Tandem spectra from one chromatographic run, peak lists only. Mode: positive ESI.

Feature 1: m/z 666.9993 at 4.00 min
622.0275,100.0|623.0284,33.5|540.0018,13.5|624.0314,7.3|140.9943,6.0|351.9578,5.8|455.9821,5.3|413.4030,4.4|558.0125,4.4|602.1190,4.4

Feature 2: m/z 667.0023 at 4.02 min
622.0267,100.0|623.0291,22.8|477.9885,10.2|540.0077,7.3|602.0178,7.0|541.0005,6.2|558.0176,5.5|455.9778,5.4|384.1417,4.7|528.9033,4.3

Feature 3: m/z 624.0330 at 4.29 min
622.0286,100.0|540.0052,14.0|477.9881,6.2|558.0151,5.9|393.9701,3.7|455.9857,3.6|475.9922,3.3

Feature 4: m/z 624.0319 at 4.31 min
622.0289,100.0|540.0052,14.7|477.9881,5.1|558.0158,4.0|475.9919,3.7|393.9695,3.0

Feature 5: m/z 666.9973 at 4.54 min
622.0256,100.0|623.0287,20.4|478.0027,10.3|540.0029,7.1|602.0132,5.0|622.1080,5.0|599.7072,4.3|393.9668,4.1|624.0265,4.0|125.9928,3.8

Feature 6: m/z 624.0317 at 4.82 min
622.0293,100.0|540.0056,13.1|477.9886,5.3|558.0151,4.1|475.9928,3.5|393.9695,3.1

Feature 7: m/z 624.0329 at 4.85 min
622.0290,100.0|540.0052,13.7|477.9878,4.7|558.0161,4.1|393.9713,3.2

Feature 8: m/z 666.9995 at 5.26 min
622.0287,100.0|623.0297,22.6|540.0026,10.9|201.1261,6.2|333.9207,5.6|415.9641,5.3|477.9820,5.3|288.9304,5.1|624.0402,4.7|468.2149,4.4

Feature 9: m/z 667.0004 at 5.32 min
622.0266,100.0|623.0297,24.2|540.0042,16.1|152.0613,5.0|602.0156,4.9|624.0360,4.9|373.9560,4.5|457.9728,4.4|173.1329,4.3|477.9889,4.3

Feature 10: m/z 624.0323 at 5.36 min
622.0288,100.0|540.0053,11.6|477.9879,5.3|558.0153,5.1|475.9929,3.3|393.9697,3.2

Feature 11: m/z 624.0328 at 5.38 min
622.0292,100.0|540.0053,13.6|477.9889,5.6|558.0154,4.3|393.9687,3.9|475.9930,3.7

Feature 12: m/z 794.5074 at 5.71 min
129.1014,100.0|120.0801,36.4|215.1023,14.6|621.3146,14.1|127.0869,12.3|621.8182,12.2|316.0973,12.0|201.1251,11.5|171.1119,11.2|173.1294,11.2

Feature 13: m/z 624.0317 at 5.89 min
622.0294,100.0|540.0050,14.1|477.9890,6.9|558.0157,4.1|475.9918,3.7|393.9699,3.4|455.9869,3.2

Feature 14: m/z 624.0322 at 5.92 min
622.0288,100.0|540.0051,12.8|477.9885,5.8|558.0154,4.6|393.9696,3.5|455.9857,3.4|475.9926,3.1

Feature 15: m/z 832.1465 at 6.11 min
159.0906,100.0|129.1013,95.9|120.0803,47.7|130.0633,37.7|259.1125,32.2|132.0797,28.9|203.0854,26.0|233.0910,24.8|235.1050,24.6|136.0757,22.4

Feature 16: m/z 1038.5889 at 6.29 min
129.1020,100.0|212.1008,47.0|120.0800,42.6|171.1146,32.7|929.4390,27.3|929.9491,25.9|136.0738,24.1|813.8955,21.8|216.1333,21.5|613.3351,21.5

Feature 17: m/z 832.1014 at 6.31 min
120.0800,100.0|129.1028,45.9|130.0625,40.9|325.1850,37.5|136.0748,31.3|173.1305,30.2|249.1292,30.2|230.1483,29.7|159.0916,27.8|389.1847,25.6

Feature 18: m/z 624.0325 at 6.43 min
622.0292,100.0|540.0051,12.4|477.9891,5.7|558.0151,4.6|393.9691,3.8

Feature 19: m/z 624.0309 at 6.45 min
622.0287,100.0|540.0056,14.2|477.9888,6.9|558.0146,4.7|475.9914,3.8|393.9686,3.3

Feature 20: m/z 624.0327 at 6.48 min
622.0288,100.0|540.0049,11.8|477.9886,5.6|558.0152,4.7|475.9935,3.4

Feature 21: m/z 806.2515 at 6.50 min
129.1025,100.0|136.0737,89.7|120.0801,53.0|159.0905,46.2|214.1189,37.2|199.0718,28.9|173.1279,28.3|110.0714,26.9|215.1367,26.7|240.1726,26.1

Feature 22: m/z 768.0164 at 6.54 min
110.0712,100.0|129.1017,98.6|159.0917,97.1|136.0761,94.6|120.0800,59.3|130.0644,46.4|227.1013,25.1|211.1443,24.0|270.1079,20.7|240.1349,19.5

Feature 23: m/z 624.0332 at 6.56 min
622.0295,100.0|540.0053,13.8|477.9885,6.2|558.0153,4.9|475.9932,4.4|393.9699,3.9|413.9763,3.2

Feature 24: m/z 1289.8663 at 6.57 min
129.1016,100.0|120.0797,71.2|244.0955,64.3|187.1056,60.2|231.1698,47.9|261.1603,45.3|228.1716,44.9|357.2274,41.0|233.1639,40.4|398.2356,40.4

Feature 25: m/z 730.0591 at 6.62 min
129.1023,100.0|136.0745,64.2|110.0717,59.7|120.0804,51.3|242.1890,36.6|183.1470,34.1|159.0896,33.4|130.1056,33.2|181.0996,29.3|189.0841,29.3

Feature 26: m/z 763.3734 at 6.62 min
129.1017,100.0|136.0773,92.9|120.0813,72.4|110.0705,48.6|187.0734,39.4|485.2757,36.5|159.0910,35.1|429.2087,30.7|141.1040,30.0|211.1440,29.7

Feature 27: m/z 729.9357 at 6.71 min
129.1013,100.0|120.0810,81.1|110.0710,65.9|159.0918,51.9|136.0744,49.8|130.0634,28.1|197.1271,27.9|208.1102,27.1|155.0820,25.8|226.1172,24.8

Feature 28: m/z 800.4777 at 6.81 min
129.1023,100.0|110.0714,79.0|120.0806,67.8|201.1234,36.6|213.1617,34.7|136.0746,32.5|159.0913,32.4|169.0941,28.0|213.0844,27.0|171.1108,24.5

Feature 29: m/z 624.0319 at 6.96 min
622.0289,100.0|540.0046,12.8|477.9880,4.6|558.0149,4.1|393.9700,3.8|475.9916,3.6

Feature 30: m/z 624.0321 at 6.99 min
622.0295,100.0|540.0052,12.6|477.9880,6.7|558.0165,3.9|475.9935,3.5|393.9694,3.2|455.9860,3.0

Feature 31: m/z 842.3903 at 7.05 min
129.1020,100.0|120.0796,76.2|201.1214,66.3|136.0755,59.9|103.0526,50.0|110.0713,46.3|171.1139,45.7|159.0903,35.5|141.0989,34.5|297.1503,29.1

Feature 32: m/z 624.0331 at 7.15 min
622.0286,100.0|540.0051,13.9|477.9884,6.7|475.9932,4.6|558.0172,4.3|393.9698,3.7|455.9854,3.7

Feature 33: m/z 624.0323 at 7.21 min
622.0293,100.0|540.0057,12.8|477.9897,4.8|558.0155,3.7|393.9705,3.2|455.9865,3.1|475.9926,3.1

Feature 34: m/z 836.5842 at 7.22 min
129.1005,100.0|120.0799,72.5|136.0761,63.3|199.1053,46.0|197.1272,43.0|187.1096,40.7|159.0912,34.0|240.1339,29.3|212.1016,28.9|203.0969,28.3

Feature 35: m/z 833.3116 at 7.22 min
129.1017,100.0|159.0923,99.4|120.0806,90.1|136.0749,40.6|137.0808,30.8|217.1374,29.2|169.1337,27.5|337.1530,26.2|301.1181,25.7|185.1291,25.6

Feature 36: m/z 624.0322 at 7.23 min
622.0291,100.0|540.0049,14.0|477.9882,5.4|558.0150,3.9|475.9921,3.4|393.9695,3.2|455.9857,3.1

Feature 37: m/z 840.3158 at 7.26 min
129.1022,100.0|136.0753,88.5|120.0801,87.1|159.0930,63.4|110.0715,50.1|201.1228,42.2|316.1532,42.0|233.1645,39.3|228.1360,37.5|325.1921,34.1

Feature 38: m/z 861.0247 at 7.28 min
129.1022,100.0|136.0753,62.0|143.1200,44.7|187.1082,41.6|213.0877,38.2|183.1490,29.7|185.0905,28.4|120.0789,28.0|186.1233,26.7|201.1206,26.1

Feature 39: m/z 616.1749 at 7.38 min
616.1731,100.0|557.1667,34.6|477.9950,13.5|367.8579,12.8|614.0648,12.5|324.8517,11.5|241.8203,10.9|503.7741,10.4|331.2131,10.1|200.8924,9.9

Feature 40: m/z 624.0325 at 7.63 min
622.0292,100.0|540.0055,13.1|477.9887,5.3|558.0134,4.0

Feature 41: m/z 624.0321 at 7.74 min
622.0291,100.0|540.0055,13.4|477.9883,5.4|558.0162,4.5|393.9711,3.6|475.9933,3.5|455.9857,3.3

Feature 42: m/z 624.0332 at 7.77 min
622.0292,100.0|540.0049,14.4|477.9876,6.4|558.0159,4.6|455.9856,3.7|475.9933,3.4|624.0331,3.4|393.9706,3.3

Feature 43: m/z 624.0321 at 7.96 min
622.0289,100.0|540.0051,13.9|477.9887,6.1|558.0151,4.8|475.9932,4.1|393.9709,4.0

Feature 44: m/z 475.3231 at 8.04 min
475.3237,100.0|99.0588,13.8|319.2264,13.1|195.9867,12.8|342.9457,11.7|225.9959,11.5|269.9272,11.5|321.3965,11.4|353.8049,11.0|340.7149,10.9

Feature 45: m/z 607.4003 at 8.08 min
607.3973,100.0|249.9773,14.7|185.0893,14.5|329.1506,14.3|526.0595,14.3|308.1266,14.0|315.8967,14.0|259.8501,13.4|313.8474,13.4|409.8423,13.0

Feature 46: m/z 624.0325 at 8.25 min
622.0291,100.0|540.0051,15.1|477.9883,6.6|558.0156,4.7|393.9695,3.8|475.9930,3.6|455.9859,3.5

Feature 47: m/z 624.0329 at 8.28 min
622.0289,100.0|540.0064,11.9|477.9885,5.3|558.0151,4.8|475.9928,3.9|393.9700,3.4|415.9706,3.1

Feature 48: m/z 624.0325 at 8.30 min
622.0287,100.0|540.0056,13.9|477.9886,5.5|558.0140,4.6|475.9945,4.0|393.9698,3.8|455.9868,3.6

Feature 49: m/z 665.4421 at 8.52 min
622.0298,100.0|665.4458,94.6|540.0021,15.5|475.9815,11.9|623.0378,9.6|95.0620,9.4|568.8968,7.7|116.0679,6.8|288.0361,6.8|493.9936,6.8

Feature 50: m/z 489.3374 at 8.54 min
489.3386,100.0|313.2022,11.3|303.1954,10.7|331.2172,9.8|422.8943,9.4|158.0245,8.4|392.9025,7.5|349.2284,7.4|140.9661,7.3|281.1550,7.2

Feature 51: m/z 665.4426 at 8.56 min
622.0270,100.0|665.4426,63.2|623.0289,25.3|129.1043,10.3|289.0692,10.0|232.8422,9.9|309.1115,9.7|136.0651,9.5|550.9669,9.3|302.0094,9.1

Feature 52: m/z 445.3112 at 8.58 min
445.3140,100.0|301.8539,9.5|214.0003,8.5|215.0572,8.5|184.9539,8.3|196.9423,8.3|378.7534,8.3|219.0634,8.2|334.8697,7.9|157.9855,7.3

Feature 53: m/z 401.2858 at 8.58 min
401.2859,100.0|115.9624,48.7|117.9594,33.5|311.9449,27.3|119.9533,23.4|116.9717,22.7|274.9339,22.7|229.9209,20.2|397.9581,16.2|288.9284,16.1

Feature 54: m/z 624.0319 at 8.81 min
622.0291,100.0|540.0049,13.3|477.9882,5.3|558.0151,4.6|393.9689,3.7|475.9933,3.4

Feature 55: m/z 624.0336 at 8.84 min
622.0290,100.0|540.0046,13.3|477.9883,4.9|558.0155,3.9|475.9930,3.1

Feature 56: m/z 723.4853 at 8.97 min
723.4877,100.0|129.1021,18.7|164.1126,15.1|429.2706,15.1|224.1530,13.5|479.3303,13.4|184.0723,12.9|428.4350,12.1|313.2386,11.1|169.1003,10.9

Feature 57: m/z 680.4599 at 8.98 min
680.4614,100.0|159.0923,30.9|548.7996,16.4|129.1032,15.8|526.4428,14.6|120.0796,12.9|204.9757,12.2|407.7045,11.9|344.9402,11.4|580.6387,11.4

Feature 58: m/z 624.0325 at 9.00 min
622.0292,100.0|540.0051,14.8|477.9891,5.7|558.0151,4.3

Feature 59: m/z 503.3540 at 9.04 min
503.3535,100.0|460.7268,3.7|109.9446,3.0|456.2959,3.0|291.9794,2.9|172.0310,2.7|121.1046,2.6|324.0567,2.6|268.9189,2.5|323.1842,2.5

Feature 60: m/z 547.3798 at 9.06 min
547.3812,100.0|393.9649,15.7|494.0021,12.2|358.8929,9.4|348.8978,8.8|306.8056,8.5|398.7792,8.5|150.9451,8.3|252.0400,8.3|338.9816,8.3

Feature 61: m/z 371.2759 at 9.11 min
371.2784,100.0|157.8956,9.1|91.0546,8.2|165.1583,8.2|251.9013,8.1|156.0055,7.8|149.9463,7.7|293.3636,7.7|294.3143,7.3|188.0079,7.2

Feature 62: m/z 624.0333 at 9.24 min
622.0287,100.0|540.0048,12.4|477.9890,5.4|558.0155,3.9|393.9684,3.3

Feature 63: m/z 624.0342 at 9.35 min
622.0288,100.0|540.0054,11.9|558.0153,4.6|477.9874,4.5|415.9717,3.2|475.9936,3.1

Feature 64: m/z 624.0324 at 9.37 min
622.0288,100.0|540.0052,13.5|477.9876,5.5|558.0154,4.6|475.9927,3.7|393.9705,3.7|455.9858,3.3|624.0321,3.2

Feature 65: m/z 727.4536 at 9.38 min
727.4575,100.0|196.1147,16.1|380.7404,12.5|569.3469,12.5|567.5792,12.0|677.6300,11.8|482.2677,11.7|547.3707,11.7|207.9144,11.5|152.1539,11.3

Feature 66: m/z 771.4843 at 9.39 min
771.4847,100.0|184.0704,18.2|226.1562,17.2|737.4053,14.2|540.8007,13.4|562.1321,12.7|155.1476,12.0|110.0697,11.7|209.1027,11.7|240.1355,11.7

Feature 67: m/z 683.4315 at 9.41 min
683.4328,100.0|637.3633,9.7|242.1355,9.1|361.0651,9.1|602.7778,8.8|648.3604,8.7|128.0482,8.5|135.0791,8.5|503.3148,8.5|199.0960,8.4

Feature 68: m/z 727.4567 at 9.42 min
727.4599,100.0|337.2720,26.0|133.0835,21.8|463.9108,17.2|398.2274,16.5|593.9672,16.1|539.9595,15.3|412.2723,14.8|384.7808,14.0|129.1042,13.8

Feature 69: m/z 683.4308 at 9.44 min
683.4319,100.0|227.7563,14.3|179.1185,11.6|173.0818,11.3|486.6866,11.1|419.2396,11.0|453.2101,11.0|487.7397,10.8|551.1394,10.5|195.0860,10.3

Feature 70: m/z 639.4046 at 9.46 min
639.4055,100.0|374.8255,7.9|558.9274,7.7|637.3989,7.7|261.0423,7.4|231.1105,7.3|491.6855,7.0|294.1028,6.9|470.8857,6.8|530.5920,6.7

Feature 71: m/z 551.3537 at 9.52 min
551.3522,100.0|543.1932,6.5|156.0725,5.9|291.8912,5.2|484.8204,5.2|221.9501,5.1|520.2038,5.1|533.3198,5.0|171.0704,4.9|450.6704,4.9

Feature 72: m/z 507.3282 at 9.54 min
507.3289,100.0|431.2206,8.6|382.1147,8.5|481.7178,8.3|144.0818,8.2|259.1203,7.6|394.9500,7.6|468.2366,7.4|247.7697,7.1|323.2486,7.0

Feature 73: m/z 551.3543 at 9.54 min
551.3521,100.0|388.7980,12.5|149.0200,12.2|408.2704,11.8|370.9984,11.5|430.6759,11.5|271.1172,11.3|462.8156,11.2|446.8596,10.8|124.0580,10.7

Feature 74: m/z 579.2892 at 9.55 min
301.1392,100.0|409.1812,24.5|577.3655,24.1|393.4345,14.4|302.1467,13.0|274.9502,11.8|402.3597,11.8|454.8153,10.5|319.7913,10.4|432.2697,10.4

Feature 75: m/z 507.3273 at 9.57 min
507.3279,100.0|152.0583,9.1|234.9306,8.1|180.0855,8.0|370.1145,7.7|447.6584,7.6|200.1015,7.4|364.8143,7.3|353.1732,7.2|168.0240,7.1

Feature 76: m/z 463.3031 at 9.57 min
463.3013,100.0|292.2921,11.0|152.8830,9.3|412.7974,9.3|407.3071,8.9|223.1006,8.7|380.1124,8.5|159.9687,8.4|331.0865,8.4|361.0917,8.4

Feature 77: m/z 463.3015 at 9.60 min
463.2991,100.0|151.1039,11.8|295.8987,9.9|312.3175,9.4|353.7787,9.4|304.7776,9.1|343.8556,9.0|377.1833,8.6|396.8723,8.3|418.8437,8.3

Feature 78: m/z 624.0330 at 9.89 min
622.0288,100.0|540.0054,12.0|477.9891,5.1|558.0145,4.5|475.9914,3.9|393.9702,3.4|455.9861,3.2

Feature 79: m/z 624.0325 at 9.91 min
622.0285,100.0|540.0048,12.2|477.9879,5.6|558.0148,4.9|393.9698,3.2|475.9930,3.1|624.0330,3.0

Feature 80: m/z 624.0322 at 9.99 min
622.0287,100.0|540.0045,15.0|477.9882,5.3|475.9919,3.4|558.0156,3.3|393.9689,3.2

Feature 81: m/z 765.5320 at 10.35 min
765.5361,100.0|184.0712,49.7|169.0279,16.5|658.5437,15.9|431.2291,15.2|436.7614,13.9|186.1239,13.5|621.6146,12.9|265.2482,12.8|401.1686,12.2

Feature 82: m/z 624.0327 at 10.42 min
622.0288,100.0|540.0058,14.3|477.9884,6.0|558.0140,4.1|475.9925,3.8|393.9690,3.7

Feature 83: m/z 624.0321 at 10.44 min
622.0294,100.0|540.0051,13.2|477.9892,6.3|558.0162,4.6|475.9915,3.9

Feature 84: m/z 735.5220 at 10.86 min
184.0720,100.0|735.5175,25.6|124.9986,9.4|219.1222,7.5|670.3126,7.1|297.1617,6.9|71.9303,6.8|186.0777,6.3|215.7573,6.0|525.2107,6.0

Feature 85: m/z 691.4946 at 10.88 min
691.4934,100.0|226.1183,11.4|184.0797,11.2|394.8591,11.0|668.9905,10.9|399.1762,9.9|343.1702,9.8|354.1040,9.6|414.7179,9.6|567.8112,9.5

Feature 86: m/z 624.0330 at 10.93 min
622.0294,100.0|540.0049,14.7|477.9884,5.8|558.0160,4.5|393.9703,3.8|475.9926,3.5

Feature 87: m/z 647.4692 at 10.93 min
647.4697,100.0|192.1130,8.6|645.0147,8.6|435.7401,8.3|178.0215,7.7|338.2100,7.4|408.6925,7.4|133.9657,7.3|485.6657,7.0|197.0065,6.9

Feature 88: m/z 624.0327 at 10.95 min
622.0294,100.0|540.0048,15.4|558.0138,5.1|477.9898,4.8|475.9931,4.3|393.9702,3.9

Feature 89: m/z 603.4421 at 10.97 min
603.4416,100.0|151.8403,6.0|594.8936,5.1|164.0592,5.0|413.7391,5.0|509.3443,4.9|305.2549,4.8|113.9702,4.8|252.1696,4.5|288.8193,4.5

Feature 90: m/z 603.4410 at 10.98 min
603.4424,100.0|184.0686,12.8|375.2105,7.9|496.6700,7.2|353.8386,6.4|325.2374,5.8|345.8304,5.7|468.7747,5.6|388.2671,5.6|241.0698,5.4

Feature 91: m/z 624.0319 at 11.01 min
622.0289,100.0|540.0053,14.7|558.0150,6.0|477.9885,6.0|455.9865,4.2|393.9695,3.7|475.9928,3.4|624.0328,3.1

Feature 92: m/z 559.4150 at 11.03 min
559.4167,100.0|135.9306,9.1|337.0520,6.0|168.9089,5.7|336.0455,5.6|516.3392,5.2|418.7025,5.0|326.8900,4.9|518.6136,4.6|264.9956,4.5

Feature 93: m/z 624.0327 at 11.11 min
622.0292,100.0|540.0047,14.1|477.9886,6.4|558.0146,4.2|455.9845,4.1|475.9930,4.0|393.9693,3.4

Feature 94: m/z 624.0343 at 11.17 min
622.0291,100.0|540.0056,12.8|477.9895,6.6|558.0158,4.7|393.9695,4.2|475.9926,3.7|624.0322,3.3|455.9854,3.2

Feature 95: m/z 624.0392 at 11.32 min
622.0356,100.0|540.0112,13.3|558.0214,4.6|477.9934,4.2|393.9734,3.8

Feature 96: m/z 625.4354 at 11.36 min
622.0286,100.0|623.0301,39.6|540.0046,17.1|477.9871,6.4|541.0071,5.2|393.9692,4.1|558.0178,4.0|475.9914,3.9|351.9597,3.1|455.9883,3.1

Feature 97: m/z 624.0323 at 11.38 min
622.0291,100.0|540.0051,13.6|477.9879,5.4|558.0153,5.3|455.9862,3.5|475.9927,3.0

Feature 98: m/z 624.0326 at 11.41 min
622.0286,100.0|540.0048,14.4|477.9888,6.2|558.0140,4.6|393.9691,3.9|455.9861,3.6

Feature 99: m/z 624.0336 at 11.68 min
622.0289,100.0|540.0049,13.1|477.9883,5.3|558.0181,4.0|393.9689,3.9|475.9923,3.6

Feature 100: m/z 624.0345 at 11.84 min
622.0287,100.0|540.0049,13.9|477.9897,5.2|558.0162,5.1|393.9712,4.3|475.9930,3.1

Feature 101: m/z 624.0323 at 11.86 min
622.0290,100.0|540.0056,13.6|477.9889,5.4|393.9708,5.0|558.0143,4.5|475.9921,3.7|624.0323,3.1

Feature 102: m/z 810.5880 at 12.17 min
184.0712,100.0|810.5880,11.0|808.5630,10.1|185.0727,8.2|751.5247,7.5|627.5166,7.5|146.9815,7.3|628.5139,5.2|629.5355,5.1|749.5024,4.5

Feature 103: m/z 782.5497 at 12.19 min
146.9786,100.0|782.5484,77.4|723.4760,60.6|599.4883,54.8|184.0701,47.4|577.5053,37.4|724.4783,20.3|600.4886,16.7|578.5085,14.5|467.2411,7.5

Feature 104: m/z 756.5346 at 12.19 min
184.0694,100.0|146.9792,10.5|756.5327,6.3|573.4708,6.0|697.4594,5.0|124.9971,3.4

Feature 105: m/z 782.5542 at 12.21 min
146.9792,100.0|782.5547,62.7|723.4799,44.5|184.0696,43.0|599.4891,40.8|577.5082,25.4|724.4841,18.2|600.4971,13.7|578.5091,11.6|601.4972,5.2

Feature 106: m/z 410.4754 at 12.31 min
410.4733,100.0|184.0723,19.1|341.2354,18.6|214.2549,16.3|242.2854,12.1|155.0227,11.7|209.0894,11.7|202.0311,11.2|240.2731,11.1|159.0279,10.9

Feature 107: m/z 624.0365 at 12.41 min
622.0333,100.0|540.0078,14.2|477.9912,6.3|558.0190,4.5|455.9882,4.1|475.9957,3.6|393.9728,3.1

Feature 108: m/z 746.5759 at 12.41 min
184.0742,100.0|605.5517,17.3|606.5571,15.9|185.0760,9.7|124.9990,6.1|744.5983,3.7|267.2709,3.5|155.0151,3.5|265.2479,3.5|607.5609,3.3

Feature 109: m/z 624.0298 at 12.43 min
622.0287,100.0|540.0056,11.1|477.9878,6.9|558.0155,4.3|393.9693,3.9|624.0343,3.4

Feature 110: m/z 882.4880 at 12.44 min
305.9799,100.0|882.4933,50.2|306.9793,35.1|577.5098,18.0|603.5347,15.1|307.9853,14.9|625.5108,14.0|605.5510,12.2|102.0910,12.1|184.0719,11.3

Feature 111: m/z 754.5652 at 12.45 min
184.0707,100.0|363.2849,41.1|364.2891,24.2|146.9801,14.7|613.5494,13.7|697.4713,10.3|551.4943,9.4|339.2748,9.3|147.0036,8.7|153.1299,8.5

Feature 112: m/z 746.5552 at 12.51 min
184.0692,100.0|605.5385,36.5|606.5423,17.1|185.0727,9.0|607.5504,5.7|339.2847,5.5|267.2640,5.1|265.2459,5.0|186.0772,4.5|744.5764,4.1

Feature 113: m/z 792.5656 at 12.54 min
605.5452,100.0|184.0711,98.4|606.5474,48.8|185.0749,24.5|607.5525,15.2|352.2817,11.0|341.3000,9.1|608.5531,6.5|789.6047,6.4|267.2627,6.3

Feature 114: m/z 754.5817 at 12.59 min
184.0761,100.0|363.2908,65.4|294.3143,11.5|392.2929,11.4|364.2991,11.3|189.1687,10.9|307.3007,10.8|365.2983,10.8|204.0855,10.7|95.0876,9.9

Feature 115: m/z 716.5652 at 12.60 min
184.0745,100.0|339.2909,45.4|264.2695,10.7|97.0687,9.5|378.2748,9.1|329.3063,8.1|486.2281,8.1|111.1122,8.0|327.2856,7.8|187.1119,7.5

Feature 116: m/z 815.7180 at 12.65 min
184.0779,100.0|208.0061,18.3|185.0801,12.9|629.5633,7.7|186.0830,4.7|631.5773,3.8|120.9705,3.7|505.3595,3.3|146.9819,3.3|504.3618,3.3

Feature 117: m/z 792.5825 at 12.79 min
605.5626,100.0|184.0776,89.9|606.5660,41.5|185.0806,18.3|607.5672,12.3|352.2915,9.9|186.0816,7.7|265.2562,6.7|247.2470,6.6|339.2958,6.0

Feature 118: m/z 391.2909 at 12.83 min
149.0272,100.0|150.0295,19.5|389.2525,13.2|239.9045,10.9|168.0953,10.7|225.0774,8.9|135.1265,8.8|154.0665,8.4|157.1362,8.4|261.0662,8.4

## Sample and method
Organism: Homo sapiens
Instrument: maXis
This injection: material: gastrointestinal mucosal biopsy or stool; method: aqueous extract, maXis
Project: Human dataset
